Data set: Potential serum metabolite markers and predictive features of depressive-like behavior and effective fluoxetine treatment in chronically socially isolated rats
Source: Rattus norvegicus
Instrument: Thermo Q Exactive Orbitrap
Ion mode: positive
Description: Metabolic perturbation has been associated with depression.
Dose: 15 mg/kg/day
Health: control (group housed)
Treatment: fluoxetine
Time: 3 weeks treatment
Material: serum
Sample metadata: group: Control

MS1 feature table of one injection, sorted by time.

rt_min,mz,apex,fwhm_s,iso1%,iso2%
24.13,89.079,5.4e4,611,-,-
24.13,204.994,4.3e4,30,-,-
24.13,226.164,2.8e4,228,-,-
24.13,81.047,2.7e4,13,-,-
24.18,192.976,7.0e4,33,-,-
24.18,194.975,4.8e4,30,-,-
24.29,100.079,2.7e4,76,-,-
24.29,206.991,2.3e4,27,-,-
24.29,208.990,1.9e4,30,-,-
24.35,114.066,5.1e5,27,-,-
24.35,84.057,4.2e5,99,-,-
24.35,74.060,4.2e5,93,-,-
24.35,141.113,2.7e5,53,-,-
24.35,102.055,2.5e5,27,-,-
24.35,222.067,5.3e4,535,-,-
24.35,251.185,5.0e4,155,-,-
24.35,146.060,4.5e4,739,-,-
24.35,123.091,2.4e4,73,-,-
24.40,170.117,2.3e4,545,-,-
24.40,206.153,2.3e4,20,-,-
24.40,195.138,2.1e4,56,-,-
24.46,172.058,2.0e4,145,-,-
24.51,105.042,8.0e5,23,-,-
24.57,157.097,2.0e4,182,-,-
24.68,123.055,6.5e5,40,-,-
24.68,96.057,2.2e4,26,-,-
24.73,82.048,2.2e5,165,-,-
24.73,81.042,3.1e4,26,-,-
24.79,82.053,2.2e4,99,-,-
24.84,100.079,3.1e4,49,-,-
24.90,83.080,4.9e4,59,-,-
24.90,83.040,4.1e4,56,-,-
24.90,140.082,1.9e4,298,-,-
24.95,144.982,9.1e5,56,-,-
24.95,84.057,4.6e5,36,-,-
24.95,181.988,3.5e5,49,5,-
24.95,196.004,1.4e5,43,-,-
24.95,153.993,6.9e4,43,-,-
24.95,137.998,6.2e4,49,-,-
25.06,83.068,6.4e4,23,-,-
25.12,83.066,8.5e4,16,-,-
25.12,83.055,8.0e4,20,-,-
25.12,83.051,6.4e4,43,-,-
25.12,81.042,4.3e4,13,-,-
25.12,223.014,3.1e4,40,-,-
25.12,304.174,1.9e4,126,-,-
25.17,118.086,1.0e6,16,-,-
25.23,82.048,2.4e5,13,-,-
25.23,180.102,2.6e4,46,-,-
25.45,144.982,8.8e5,23,-,-
25.45,114.066,4.5e5,30,-,-
25.45,141.113,2.7e5,30,-,-
25.45,67.042,1.7e5,168,-,-
25.45,100.112,1.1e5,625,-,-
25.45,83.081,3.8e4,23,-,-
25.45,238.082,2.5e4,132,-,-
25.45,134.060,2.0e4,76,-,-
25.45,95.056,1.9e4,56,-,-
25.50,118.086,1.1e6,46,-,-
25.50,105.042,9.4e5,43,-,-
25.50,64.016,8.9e5,139,-,-
25.50,132.102,6.1e5,66,-,-
25.50,130.159,5.8e5,53,-,-
25.50,123.055,5.7e5,43,-,-
25.50,84.057,5.1e5,43,-,-
25.50,60.056,3.0e5,83,-,-
25.50,102.055,2.1e5,79,-,-
25.50,240.105,8.3e4,33,-,-
25.50,250.177,6.9e4,178,-,-
25.50,257.303,2.1e4,56,-,-
25.72,90.091,5.9e5,83,-,-
25.72,114.066,3.9e5,50,-,-
25.72,83.040,5.4e4,53,-,-
25.78,88.039,3.4e5,63,5,-
25.78,141.113,2.5e5,43,-,-
25.84,83.068,6.8e4,36,-,-
25.89,130.159,5.8e5,53,-,-
25.89,123.055,5.3e5,56,-,-
25.89,240.106,8.5e4,53,-,-
25.89,238.111,7.6e4,110,-,-
25.89,115.054,2.0e4,102,-,-
25.95,74.060,3.5e5,56,-,-
25.95,96.057,2.3e4,83,-,-
26.00,133.063,2.6e4,43,-,-
26.06,83.069,9.7e4,13,-,-
26.11,60.045,1.8e5,26,-,-
26.17,74.096,1.3e6,20,-,-
26.22,84.081,6.2e5,47,-,-
26.22,84.057,5.5e5,56,-,-
26.22,125.015,3.8e5,70,-,-
26.22,149.071,2.7e4,169,-,-
26.28,83.056,1.0e5,40,-,-
26.28,133.063,2.0e4,30,-,-
26.39,118.086,9.4e5,43,-,-
26.39,88.076,8.6e5,84,-,-
26.39,90.055,3.7e5,40,-,-
26.39,83.052,8.5e4,50,-,-
26.39,121.072,2.2e4,269,-,-
26.44,88.039,3.5e5,27,4,-
26.44,67.042,1.8e5,33,-,-
26.61,83.071,4.4e4,27,-,-
26.61,133.063,2.5e4,34,-,-
26.72,88.039,3.2e5,14,-,-
26.78,83.058,4.9e5,60,-,-
26.78,108.068,2.9e5,159,-,-
26.83,74.060,2.4e5,24,-,-
26.89,130.086,3.5e5,34,-,-
26.89,60.045,3.3e5,53,-,-
26.94,64.016,6.7e5,24,-,-
26.94,96.057,2.8e4,47,-,-
26.94,121.039,2.0e4,121,-,-
27.00,105.042,7.3e5,57,-,-
27.00,123.055,4.6e5,57,-,-
27.00,61.029,8.0e4,144,-,-
27.00,83.081,5.7e4,50,-,-
27.06,144.982,1.3e6,153,-,-
27.06,118.086,1.1e6,40,-,-
27.06,84.081,5.4e5,30,-,-
27.06,197.000,4.7e5,14,-,-
27.06,110.020,4.3e5,14,-,-
27.06,138.995,3.9e5,14,-,-
27.06,154.990,3.7e5,27,-,-
27.06,224.011,3.2e5,14,-,-
27.06,139.988,1.8e5,14,-,-
27.06,180.021,1.3e5,14,-,-
27.06,180.989,1.2e5,14,-,-
27.06,181.014,9.8e4,30,-,-
27.06,226.012,8.8e4,14,-,-
27.06,141.958,7.7e4,33,-,-
27.06,186.981,6.9e4,14,-,-
27.06,141.983,6.2e4,20,-,-
27.06,169.977,5.9e4,27,-,-
27.06,328.914,5.0e4,27,-,-
27.06,103.955,4.2e4,84,-,-
27.06,155.974,4.0e4,37,-,-
27.06,128.950,3.3e4,33,-,-
27.06,131.533,3.0e4,30,-,-
27.06,113.963,2.4e4,37,-,-
27.06,200.996,2.3e4,44,-,-
27.06,137.000,2.1e4,27,-,-
27.06,105.953,2.1e4,113,-,-
27.06,82.065,1.9e4,33,-,-
27.11,84.057,4.7e5,23,-,-
27.11,81.047,5.7e4,90,-,-
27.17,61.040,9.5e5,13,-,-
27.17,195.993,2.4e4,60,-,-
27.22,88.039,3.9e5,30,-,-
27.22,82.048,3.4e5,20,-,-
27.28,223.988,1.2e5,27,-,-
27.28,66.034,1.1e5,13,-,-
27.28,83.051,9.9e4,23,-,-
27.28,354.931,2.6e4,40,-,-
27.28,133.063,2.5e4,27,-,-
27.33,83.068,8.8e4,13,-,-
27.33,95.056,2.3e4,188,-,-
27.39,132.102,8.2e5,94,-,-
27.39,64.016,6.0e5,37,-,-
27.39,130.086,4.0e5,47,-,-
27.39,72.081,2.1e5,100,-,-
27.39,165.925,3.6e4,20,-,-
27.39,104.103,2.1e4,33,-,-
27.50,61.040,1.1e6,23,-,-
27.50,79.029,3.1e5,27,7,-
27.50,66.034,1.1e5,13,-,-
27.56,118.086,1.0e6,13,-,-
27.56,123.085,8.6e5,30,-,-
27.56,84.081,5.6e5,23,-,-
27.56,90.055,4.6e5,107,-,-
27.56,120.055,1.2e5,322,-,-
27.56,106.052,4.7e4,40,-,-
27.56,223.106,2.0e4,151,-,-
27.61,88.039,4.8e5,43,-,-
27.61,83.067,6.2e4,17,-,-
27.61,83.036,2.1e4,27,-,-
27.67,84.057,3.8e5,23,-,-
27.72,83.080,6.6e4,27,-,-
27.78,108.068,3.9e5,87,-,-
27.78,82.053,5.0e4,241,-,-
27.78,133.063,2.9e4,30,-,-
27.89,83.051,1.2e5,23,-,-
27.89,96.057,3.1e4,193,-,-
27.89,215.979,2.7e4,81,-,-
27.89,232.988,2.5e4,81,-,-
27.89,192.944,2.3e4,181,-,-
27.89,300.201,2.1e4,186,-,-
27.95,84.081,5.9e5,20,-,-
27.95,83.063,5.8e5,43,-,-
27.95,64.016,4.6e5,50,-,-
27.95,130.086,3.9e5,17,-,-
27.95,68.050,2.1e4,121,-,-
28.06,118.086,1.1e6,30,-,-
28.06,105.042,5.0e5,20,-,-
28.06,191.962,2.1e4,128,-,-
28.11,61.040,1.6e6,54,-,-
28.17,100.079,3.0e4,71,-,-
28.22,84.057,7.5e5,23,-,-
28.22,199.975,2.4e4,57,-,-
28.28,60.045,1.0e6,54,4,-
28.28,130.086,4.0e5,37,-,-
28.28,106.052,6.1e4,116,-,-
28.28,83.080,5.7e4,40,-,-
28.34,84.057,7.2e5,14,-,-
28.34,84.081,6.8e5,44,-,-
28.34,67.042,2.3e5,192,-,-
28.34,213.982,8.3e4,125,-,-
28.39,144.982,7.2e5,41,-,-
28.39,109.521,2.5e4,37,-,-
28.39,759.569,2.1e4,145,-,-
28.45,118.086,1.0e6,34,-,-
28.45,88.039,5.9e5,51,-,-
28.45,82.048,3.0e5,24,-,-
28.51,83.052,1.3e5,74,-,-
28.51,109.022,2.0e4,20,-,-
28.62,62.037,3.2e4,14,-,-
28.62,782.566,3.1e4,37,-,-
28.62,91.058,1.9e4,107,-,-
28.68,83.040,7.0e4,47,-,-
28.68,131.533,2.8e4,64,-,-
28.79,60.045,1.3e6,31,-,-
28.79,83.068,1.0e5,27,-,-
28.79,83.040,7.1e4,31,-,-
28.79,83.043,3.5e4,51,-,-
28.85,84.081,6.9e5,48,-,-
28.85,130.086,4.1e5,20,-,-
28.85,82.048,2.5e5,30,-,-
28.85,110.522,2.6e4,85,-,-
28.85,786.597,2.4e4,105,-,-
28.90,84.057,8.0e5,41,7,-
28.90,133.063,3.9e4,44,-,-
28.90,111.091,2.0e4,103,-,-
28.96,83.058,7.8e5,65,-,-
29.02,83.069,1.2e5,54,-,-
29.02,758.566,4.6e4,112,-,-
29.07,83.041,7.0e4,17,-,-
29.07,83.050,5.8e4,54,-,-
29.13,60.045,1.4e6,54,-,-
29.13,130.086,4.4e5,17,-,-
29.13,74.096,3.9e5,17,-,-
29.13,101.071,1.4e5,112,-,-
29.13,127.039,4.9e4,81,-,-
29.13,810.596,2.7e4,102,62,-
29.13,130.533,2.4e4,31,-,-
29.19,84.057,8.6e5,20,-,-
29.19,123.085,6.7e5,61,8,-
29.19,102.066,4.3e5,122,-,-
29.19,74.060,1.8e5,109,-,-
29.19,114.055,1.3e5,17,-,-
29.19,145.049,1.0e5,85,-,-
29.19,101.073,6.7e4,31,-,-
29.19,76.039,5.1e4,24,-,-
29.19,172.956,4.5e4,158,-,-
29.19,141.102,4.4e4,34,-,-
29.19,182.009,4.2e4,31,-,-
29.19,62.060,3.4e4,34,-,-
29.19,87.055,2.8e4,34,-,-
29.19,230.915,2.6e4,115,-,-
29.19,122.079,2.4e4,20,-,-
29.19,130.122,2.0e4,27,-,-
29.19,133.079,2.0e4,65,-,-
29.19,238.086,2.0e4,41,-,-
29.24,74.096,7.5e5,103,-,-
29.24,72.081,2.2e5,44,-,-
29.24,83.053,1.0e5,55,-,-
29.24,100.079,8.9e4,24,-,-
29.24,100.072,7.4e4,48,-,-
29.24,83.072,4.4e4,24,-,-
29.24,117.102,3.1e4,37,-,-
29.24,240.105,2.3e4,71,-,-
29.30,101.079,5.0e5,27,6,-
29.30,83.080,7.3e4,38,-,-
29.30,100.079,5.6e4,58,-,-
29.30,184.933,2.0e4,95,-,-
29.41,84.057,6.8e5,24,-,-
29.41,85.084,2.6e4,34,-,-
29.47,83.040,6.2e4,62,-,-
29.47,83.080,5.2e4,44,-,-
29.58,130.086,4.0e5,24,-,-
29.58,242.075,2.7e4,65,-,-
29.70,118.086,1.2e6,65,-,-
29.70,342.336,7.6e5,21,23,2
29.70,86.096,7.2e5,21,5,-
29.70,366.336,4.7e5,17,23,-
29.70,370.367,3.7e5,21,28,-
29.70,390.336,2.3e5,21,26,-
29.70,72.081,2.2e5,34,-,-
29.70,368.351,1.5e5,34,29,-
29.70,382.330,2.7e4,27,-,-
29.70,340.320,2.5e4,89,-,-
29.70,90.977,2.3e4,55,-,-
29.70,414.335,1.9e4,58,-,-
29.75,108.068,3.9e5,102,-,-
29.75,123.055,2.1e5,105,-,-
29.75,83.070,6.8e4,127,-,-
29.75,124.089,3.6e4,34,-,-
29.75,352.320,2.5e4,21,-,-
29.75,123.941,2.0e4,100,-,-
29.81,81.042,5.6e4,38,-,-
29.81,83.071,2.4e4,28,-,-
29.87,61.040,1.2e6,31,-,-
30.16,105.042,2.8e5,38,-,-
30.16,72.081,1.7e5,14,-,-
30.16,76.039,4.6e4,155,-,-
30.21,366.336,3.0e5,24,-,-
30.21,356.351,6.0e4,137,24,-
30.21,106.052,4.1e4,84,-,-
30.21,369.354,3.4e4,46,-,-
30.21,124.088,2.5e4,21,-,-
30.21,382.330,1.9e4,24,-,-
30.39,84.060,2.1e4,25,-,-
30.62,133.063,2.2e4,32,-,-
30.74,118.086,1.0e6,46,-,-
30.74,74.096,4.4e5,60,-,-
30.74,82.048,3.0e5,28,-,-
30.74,72.081,1.8e5,67,-,-
30.74,105.110,1.4e5,21,-,-
30.74,371.370,6.6e4,42,-,-
30.74,344.342,2.1e4,35,-,-
30.74,123.091,1.9e4,18,-,-
30.80,60.045,4.4e5,64,-,-
30.86,83.068,6.5e4,95,-,-
30.86,124.089,2.6e4,42,-,-
31.15,84.057,4.3e5,78,-,-
31.15,83.080,4.1e4,56,-,-
31.27,61.040,7.3e5,18,-,-
31.33,105.042,3.1e5,21,-,-
31.33,64.016,2.4e5,32,-,-
31.50,82.053,3.8e4,102,-,-
31.56,130.086,4.0e5,46,-,-
31.56,108.068,3.5e5,43,-,-
31.62,64.016,2.1e5,32,-,-
31.68,83.051,4.1e4,25,-,-
31.68,83.071,3.4e4,25,-,-
31.74,104.107,9.8e5,18,13,-
31.74,82.048,2.4e5,53,-,-
31.74,83.081,3.5e4,21,-,-
31.74,96.057,2.2e4,71,-,-
31.80,118.086,8.6e5,71,-,-
31.80,84.057,4.2e5,46,-,-
31.80,81.047,3.7e4,39,-,-
31.86,60.045,4.3e5,11,-,-
31.86,129.138,3.3e4,25,-,-
31.86,90.977,1.9e4,39,-,-
31.98,130.086,4.2e5,42,-,-
32.09,61.040,7.1e5,25,-,-
32.09,98.060,2.4e5,185,-,-
32.39,84.057,4.0e5,14,-,-
32.39,60.045,3.9e5,21,-,-
32.39,83.052,8.1e4,25,-,-
32.45,83.051,5.6e4,35,-,-
32.45,83.040,4.9e4,21,-,-
32.51,104.107,1.1e6,35,-,-
32.51,83.068,4.0e4,25,-,-
32.57,124.088,2.1e4,35,-,-
32.74,108.068,3.2e5,24,-,-
32.74,64.016,2.4e5,21,-,-
32.74,83.068,6.1e4,14,-,-
32.80,391.339,4.4e4,14,-,-
